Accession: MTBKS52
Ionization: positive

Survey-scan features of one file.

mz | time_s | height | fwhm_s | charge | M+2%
991.422 | 687 | 4.6e1 | 4 | - | -
1004.442 | 687 | 4.5e1 | 3 | - | -
392.161 | 687 | 3.8e1 | 5 | - | -
535.171 | 687 | 2.6e1 | 5 | - | -
1040.360 | 687 | 2.1e1 | 4 | - | -
529.215 | 687 | 7.3e1 | 10 | 1 | -
229.043 | 687 | 7.2e1 | 7 | - | -
1065.347 | 687 | 6.3e1 | 4 | - | -
563.147 | 687 | 4.3e1 | 6 | - | -
533.179 | 687 | 3.6e1 | 3 | - | -
1033.397 | 687 | 3.2e1 | 6 | - | -
519.695 | 687 | 1.5e1 | 3 | - | -
231.205 | 687 | 1.4e1 | 7 | - | -
563.138 | 688 | 3.4e1 | 4 | - | -
1067.337 | 688 | 2.8e1 | 7 | - | -
1013.441 | 688 | 2.4e1 | 5 | - | -
1036.380 | 689 | 3.2e1 | 7 | 1 | -
247.048 | 689 | 2.3e1 | 6 | - | -
1068.410 | 689 | 2.2e1 | 4 | - | -
507.239 | 689 | 8.7e1 | 6 | - | -
500.242 | 689 | 6.1e1 | 8 | - | -
481.280 | 689 | 5.3e1 | 7 | - | -
1038.384 | 689 | 4.5e1 | 4 | - | -
540.734 | 689 | 4.4e1 | 5 | - | -
453.223 | 689 | 3.0e1 | 5 | - | -
530.212 | 690 | 2.6e1 | 5 | - | -
491.136 | 690 | 1.5e1 | 5 | - | -
481.261 | 690 | 4.6e1 | 4 | - | -
1062.558 | 690 | 2.8e1 | 4 | - | -
574.206 | 690 | 1.6e1 | 5 | - | -
278.617 | 691 | 2.1e1 | 4 | - | -
289.617 | 691 | 1.8e1 | 4 | - | -
370.149 | 691 | 1.7e1 | 3 | - | -
1041.585 | 691 | 5.7e1 | 5 | - | -
526.242 | 691 | 5.5e1 | 5 | - | -
288.619 | 691 | 4.9e1 | 7 | - | -
111.526 | 691 | 1.8e1 | 10 | - | -
632.156 | 692 | 3.4e1 | 2 | - | -
1122.496 | 692 | 2.4e1 | 7 | - | -
1079.441 | 692 | 1.9e1 | 6 | - | -
